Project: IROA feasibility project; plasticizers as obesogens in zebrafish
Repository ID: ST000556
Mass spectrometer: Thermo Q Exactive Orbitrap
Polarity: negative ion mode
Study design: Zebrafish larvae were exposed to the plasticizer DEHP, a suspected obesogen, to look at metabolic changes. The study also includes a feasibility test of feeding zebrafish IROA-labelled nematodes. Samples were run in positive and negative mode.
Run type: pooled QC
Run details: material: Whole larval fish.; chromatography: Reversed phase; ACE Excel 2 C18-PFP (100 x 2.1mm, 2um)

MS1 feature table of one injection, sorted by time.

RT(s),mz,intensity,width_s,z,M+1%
47,133.994,2.7e4,3,-,-
47,102.948,1.7e4,2,-,-
47,274.352,1.7e4,2,-,-
48,238.964,1.9e4,1,-,-
48,170.833,2.0e4,3,-,-
48,92.007,6.9e4,49,-,-
48,232.014,2.7e4,2,-,-
48,89.075,1.3e5,3,-,-
48,149.009,3.8e4,6,-,-
48,97.004,1.8e4,2,-,-
49,219.893,1.9e4,2,-,-
49,168.836,1.7e4,3,-,-
49,88.902,8.0e4,1,-,-
49,100.988,5.3e4,3,-,-
49,82.954,2.8e4,2,-,-
49,313.946,1.9e4,1,-,-
49,118.966,1.5e4,4,-,-
50,146.939,8.8e4,63,-,-
50,92.025,3.3e4,22,-,-
50,78.958,2.0e4,6,-,-
50,231.932,1.8e4,1,-,-
50,152.986,1.6e4,2,-,-
50,86.007,1.5e4,1,-,-
50,226.928,1.6e4,4,-,-
50,197.941,1.5e4,2,-,-
50,118.015,7.6e4,59,-,-
50,105.019,2.3e4,2,-,-
50,230.975,1.7e4,1,-,-
51,146.009,2.1e4,8,-,-
51,115.015,2.4e4,7,-,-
51,127.999,2.0e4,2,-,-
51,530.881,2.0e4,3,-,-
51,388.118,1.7e4,2,-,-
51,142.996,1.6e4,1,-,-
51,88.899,1.1e5,2,-,-
51,75.008,8.2e4,4,-,-
52,246.970,1.6e4,4,-,-
52,89.075,1.4e5,2,-,-
52,387.113,1.2e5,2,-,-
52,431.105,7.5e4,2,1,18
52,88.970,1.9e4,2,-,-
52,330.923,1.5e4,3,-,-
52,229.963,1.5e4,2,-,-
52,190.928,1.0e5,63,-,-
52,341.109,4.0e4,2,-,-
52,144.976,1.8e4,2,-,-
53,100.988,5.3e4,2,-,-
53,455.101,1.6e4,2,-,-
53,343.995,1.6e4,2,-,-
53,127.015,1.8e4,2,-,-
53,377.086,1.6e4,3,-,-
54,272.039,5.9e4,2,-,-
54,210.972,3.9e4,3,-,-
54,250.031,2.8e4,3,-,-
54,170.974,2.5e4,4,-,-
54,217.016,2.0e4,2,-,-
54,133.994,1.7e4,1,-,-
54,263.038,5.8e4,2,-,-
54,134.990,4.3e4,4,-,-
54,191.039,2.8e4,2,-,-
54,307.028,2.4e4,2,-,-
54,212.967,1.9e4,2,-,-
54,142.051,1.9e4,2,-,-
54,294.021,1.7e4,2,-,-
54,245.057,6.5e4,2,-,-
54,244.013,5.4e4,2,-,-
54,228.049,4.2e4,2,-,-
54,111.009,3.6e4,4,-,-
54,288.004,3.3e4,2,-,-
54,138.031,2.4e4,9,-,-
54,144.945,1.8e4,2,-,-
54,260.969,1.7e4,2,-,-
54,178.984,1.2e5,27,-,-
54,128.981,7.2e4,63,-,-
54,96.960,6.0e4,55,-,-
54,222.936,2.8e4,10,-,-
54,97.004,2.8e4,4,-,-
54,218.020,2.0e4,1,-,-
54,331.026,1.9e4,2,-,-
54,171.910,1.5e4,4,-,-
54,116.035,1.5e4,7,-,-
54,100.988,5.5e4,3,-,-
54,269.056,1.8e4,2,-,-
55,232.902,8.2e4,64,-,-
55,238.878,1.6e4,1,-,-
55,155.063,1.6e4,2,-,-
55,88.965,1.4e5,16,-,-
55,232.014,1.8e4,2,-,-
56,112.989,2.0e4,2,-,-
56,118.966,1.9e4,1,-,-
56,178.948,3.4e4,61,-,-
56,112.051,1.3e5,2,-,-
56,178.977,3.0e4,24,-,-
56,190.000,1.9e4,2,-,-
57,248.960,2.3e4,2,-,-
57,100.988,5.5e4,2,-,-
57,93.008,3.4e4,14,-,-
57,88.900,1.3e5,1,-,-
57,100.985,1.7e4,2,-,-
58,120.002,1.6e4,4,-,-
58,100.988,6.1e4,1,-,-
58,189.004,1.5e4,1,-,-
59,89.076,9.8e4,2,-,-
59,128.959,1.6e4,2,-,-
60,100.988,4.7e4,1,-,-
60,88.902,8.5e4,2,-,-
60,138.965,3.6e4,55,-,-
60,374.912,1.8e4,6,-,-
60,199.936,1.5e4,2,-,-
61,88.899,1.2e5,3,-,-
61,170.921,1.7e4,1,-,-
61,119.947,1.5e4,3,-,-
61,148.990,1.5e4,2,-,-
61,132.013,5.4e4,3,-,-
61,350.999,4.1e4,3,-,-
61,97.004,2.3e4,4,-,-
61,72.008,1.7e4,2,-,-
61,379.024,6.3e4,2,-,-
61,166.018,2.0e4,2,-,-
61,134.990,1.9e4,2,-,-
61,506.968,1.6e4,1,-,-
61,114.989,1.6e4,3,-,-
62,394.989,5.1e4,2,-,-
62,202.016,4.0e4,3,-,-
62,210.972,3.4e4,3,-,-
62,401.006,3.2e4,3,-,-
62,246.005,2.3e4,3,-,-
62,365.024,2.2e4,2,-,-
62,418.989,1.5e4,2,-,-
62,148.954,4.9e4,13,-,-
62,298.916,3.3e4,5,-,-
62,357.018,2.9e4,2,-,-
62,114.985,2.0e4,3,-,-
63,212.967,1.8e4,4,-,-
63,88.966,1.4e5,7,-,-
63,133.014,9.6e4,3,-,-
63,100.988,6.2e4,4,-,-
63,334.877,1.5e4,1,-,-
63,307.928,4.8e4,64,-,-
63,112.989,1.7e4,4,-,-
64,238.878,2.5e4,1,-,-
64,219.893,1.8e4,2,-,-
64,196.941,1.6e4,5,-,-
64,310.931,2.1e4,2,-,-
65,100.988,5.2e4,2,-,-
66,88.967,1.2e5,4,-,-
66,144.975,2.4e4,9,-,-
66,113.035,1.7e4,1,-,-
66,88.899,1.3e5,1,-,-
67,116.071,6.5e4,2,-,-
67,100.988,5.8e4,1,-,-
67,246.030,4.7e4,2,-,-
67,184.059,3.4e4,2,-,-
67,224.963,2.7e4,7,-,-
67,170.921,1.9e4,1,-,-
67,262.002,1.8e4,2,-,-
67,530.880,2.0e4,6,-,-
68,157.979,1.6e4,2,-,-
68,89.011,1.2e5,1,-,-
68,89.075,1.4e5,2,-,-
69,440.886,1.6e4,3,-,-
69,246.944,2.0e4,5,-,-
69,88.901,1.3e5,2,-,-
69,100.988,5.7e4,4,-,-
69,198.894,2.6e4,1,-,-
70,88.899,1.2e5,2,-,-
70,219.949,1.8e4,3,-,-
70,117.019,2.4e4,2,-,-
71,340.938,2.2e4,2,-,-
71,150.962,2.3e4,21,-,-
71,162.839,2.1e4,4,-,-
72,100.988,4.9e4,2,-,-
72,148.980,1.5e4,2,-,-
72,308.930,1.5e4,1,-,-
72,201.001,7.6e4,3,-,-
72,262.971,3.4e4,3,-,-
72,201.038,3.0e4,2,-,-
72,87.008,4.2e4,53,-,-
72,129.017,3.3e4,3,-,-
72,146.983,3.1e4,3,-,-
72,286.969,2.2e4,3,-,-
72,187.042,2.1e4,2,-,-
72,174.003,1.8e4,3,-,-
73,218.981,1.1e5,3,-,-
73,322.898,4.6e4,63,-,-
73,224.999,1.8e4,2,-,-
73,141.030,2.0e4,5,-,-
73,100.988,5.2e4,2,-,-
73,112.004,3.0e4,10,-,-
73,102.020,2.8e4,8,-,-
73,292.078,1.6e4,1,-,-
73,114.990,1.5e4,1,-,-
73,202.083,5.7e4,2,-,-
74,88.901,6.6e4,2,-,-
74,89.076,5.1e4,3,-,-
74,84.008,7.5e4,19,-,-
74,94.980,1.6e4,1,-,-
74,99.019,2.4e4,9,-,-
75,103.003,8.4e4,18,-,-
75,121.030,2.2e4,7,-,-
75,193.024,1.6e4,2,-,-
75,146.010,2.7e4,9,-,-
75,302.899,1.7e4,3,-,-
76,164.957,4.6e4,61,-,-
76,98.024,2.8e4,13,-,-
76,130.014,8.7e4,12,-,-
76,137.981,1.6e4,2,-,-
76,148.944,1.6e4,6,-,-
76,127.999,2.0e4,2,-,-
76,226.928,1.7e4,3,-,-
76,180.973,6.8e4,62,-,-
76,189.999,1.8e4,11,-,-
77,100.988,5.5e4,2,-,-
77,152.978,3.9e4,62,-,-
77,120.002,1.8e4,2,-,-
77,88.966,1.1e5,3,-,-
77,286.934,1.7e4,1,-,-
77,115.999,3.1e4,10,-,-
77,111.020,1.7e4,7,-,-
77,160.918,1.7e4,2,-,-
77,344.880,1.6e4,1,-,-
78,89.075,1.3e5,2,-,-
78,100.988,5.1e4,1,-,-
78,242.943,1.1e5,62,-,-
78,88.901,8.2e4,2,-,-
78,97.004,1.9e4,3,-,-
79,158.979,5.2e4,63,-,-
79,284.918,4.1e4,45,-,-
79,199.981,1.6e4,2,-,-
79,88.899,1.2e5,3,-,-
79,418.904,1.0e5,63,-,-
79,196.921,5.8e4,63,-,-
79,78.958,2.1e4,5,-,-
79,310.931,2.1e4,4,-,-
79,125.035,1.5e4,4,-,-
79,175.959,4.6e4,63,-,-
80,113.035,2.0e4,7,-,-
80,219.893,1.9e4,3,-,-
80,103.999,1.6e4,2,-,-
80,89.010,1.4e5,6,-,-
81,100.988,5.4e4,3,-,-
81,136.932,1.6e4,3,-,-
81,138.031,2.2e4,7,-,-
82,88.899,1.0e5,1,-,-
82,88.901,8.1e4,2,-,-
82,162.839,1.8e4,6,-,-
83,231.956,1.8e4,4,-,-
83,216.030,1.2e5,3,-,-
83,100.988,7.4e4,4,-,-
83,298.916,3.0e4,4,-,-
83,260.021,2.6e4,3,-,-
83,120.002,1.5e4,2,-,-
83,321.991,1.5e4,2,-,-
83,284.018,1.8e4,2,-,-
83,278.002,4.8e4,3,-,-
84,160.842,2.4e4,4,-,-
84,221.941,2.9e4,5,-,-
84,203.983,1.5e4,2,-,-
84,211.981,2.2e4,10,-,-
84,117.986,1.2e5,65,-,-
84,524.863,1.5e4,5,-,-
85,88.899,1.3e5,1,-,-
86,100.988,6.2e4,1,-,-
86,170.941,3.9e4,62,-,-
86,256.902,1.9e4,2,-,-
87,196.941,1.5e4,2,-,-
87,89.076,1.0e5,2,-,-
87,88.901,7.4e4,1,-,-
87,100.988,5.6e4,2,-,-
87,536.897,1.8e4,2,-,-
88,88.899,1.2e5,2,-,-
88,78.958,2.1e4,11,-,-
88,330.923,1.7e4,1,-,-
88,103.999,1.6e4,2,-,-
88,304.914,3.6e4,54,-,-
88,156.963,2.4e4,4,-,-
88,229.963,1.9e4,1,-,-
90,258.971,1.5e4,3,-,-
90,100.988,5.9e4,3,-,-
90,144.923,3.1e4,25,-,-
90,222.947,2.6e4,18,-,-
90,147.030,1.8e4,1,-,-
90,89.011,1.0e5,1,-,-
91,176.936,9.3e4,65,-,-
91,100.988,6.4e4,2,-,-
92,278.980,3.4e4,17,-,-
92,144.975,2.4e4,1,-,-
92,136.932,2.1e4,3,-,-
92,88.899,8.5e4,1,-,-
92,440.885,1.5e4,4,-,-
93,88.901,1.2e5,2,-,-
93,308.930,1.7e4,3,-,-
93,246.971,1.7e4,13,-,-
93,530.880,2.1e4,15,-,-
93,344.880,1.8e4,2,-,-
94,100.988,6.1e4,3,-,-
94,240.910,5.9e4,63,-,-
94,446.900,1.5e4,10,-,-
95,89.074,1.0e5,1,-,-
95,88.899,9.3e4,1,-,-
95,424.921,4.0e4,36,-,-
95,334.920,6.1e4,63,-,-
95,242.907,1.6e4,3,-,-
96,93.008,3.3e4,52,-,-
96,312.895,3.0e4,34,-,-
96,84.990,1.1e5,63,-,-
96,216.930,8.4e4,64,-,-
96,318.829,1.5e4,1,-,-
96,100.988,6.0e4,1,-,-
97,313.946,1.7e4,3,-,-
97,188.913,7.1e4,62,-,-
97,144.945,2.1e4,2,-,-
97,184.970,2.4e4,3,-,-
97,286.934,1.9e4,5,-,-
97,100.988,6.1e4,2,-,-
97,202.970,3.4e4,63,-,-
97,302.898,1.7e4,2,-,-
98,310.931,2.2e4,1,-,-
98,117.019,1.9e4,2,-,-
98,118.987,4.6e4,64,-,-
98,115.004,2.8e4,3,-,-
98,231.978,2.1e4,2,-,-
98,308.915,1.7e4,2,-,-
99,317.072,1.9e4,2,-,-
99,405.053,1.6e4,2,-,-
99,172.970,3.6e4,4,-,-
99,221.941,2.5e4,11,-,-
99,226.928,1.7e4,1,-,-
99,162.839,1.6e4,2,-,-
99,89.075,1.2e5,3,-,-
99,268.953,3.0e4,19,-,-
99,178.957,2.3e4,16,-,-
99,157.979,1.9e4,2,-,-
100,259.876,3.1e4,16,-,-
100,208.947,2.6e4,33,-,-
100,219.893,2.0e4,4,-,-
100,263.939,1.9e4,2,-,-
100,186.965,8.0e4,63,-,-
100,113.035,1.5e4,2,-,-
101,201.968,8.2e4,63,-,-
101,176.961,2.7e4,18,-,-
101,374.912,2.4e4,7,-,-
101,352.931,2.0e4,1,-,-
102,100.988,6.3e4,5,-,-
102,111.973,2.4e4,27,-,-
102,160.918,2.2e4,3,-,-
102,89.076,9.3e4,3,-,-
102,88.901,8.6e4,2,-,-
103,88.899,1.1e5,1,-,-
103,403.073,4.5e4,4,-,-
103,256.902,1.8e4,2,-,-
103,240.928,7.8e4,61,-,-
103,328.907,2.6e4,12,-,-
103,134.994,9.5e4,54,-,-
103,390.037,5.8e4,4,-,-
104,413.014,1.7e4,2,-,-
104,102.948,1.7e4,3,-,-
104,340.938,2.0e4,4,-,-
104,89.074,1.3e5,1,-,-
104,88.899,1.1e5,1,-,-
104,246.944,2.3e4,4,-,-
105,100.988,6.0e4,2,-,-
105,238.877,2.5e4,2,-,-
105,198.894,2.3e4,2,-,-
105,238.891,4.6e4,66,-,-
105,248.960,2.9e4,2,-,-
105,198.936,1.3e5,64,-,-
105,230.976,1.5e4,5,-,-
105,100.985,2.0e4,4,-,-
106,256.955,4.1e4,11,-,-
106,212.966,1.5e4,2,-,-
106,290.933,1.5e4,14,-,-
106,140.986,2.3e4,7,-,-
106,120.002,1.6e4,2,-,-
106,196.022,1.6e4,1,-,-
106,154.974,1.5e4,1,-,-
107,198.894,2.6e4,1,-,-
107,127.015,1.7e4,1,-,-
107,180.999,1.6e4,3,-,-
107,298.916,2.9e4,1,-,-
107,167.021,1.5e4,2,-,-
108,248.979,4.2e4,1,-,-
108,322.971,3.3e4,1,-,-
108,324.979,8.8e4,2,-,-
108,414.975,5.7e4,1,-,-
108,436.956,2.1e4,1,-,-
108,280.989,1.1e5,2,-,-
108,324.933,6.1e4,2,-,-
108,294.994,5.9e4,2,-,-
108,342.959,4.5e4,1,-,-
108,430.939,4.5e4,1,-,-
108,290.946,4.0e4,1,-,-
108,309.017,8.2e4,2,-,-
108,330.992,5.6e4,2,-,-
108,252.948,5.4e4,2,-,-
108,216.020,4.0e4,1,-,-
109,882.927,4.7e4,2,-,-
109,318.962,1.3e5,2,-,-
109,510.989,8.5e4,1,-,-
109,442.976,7.7e4,1,-,-
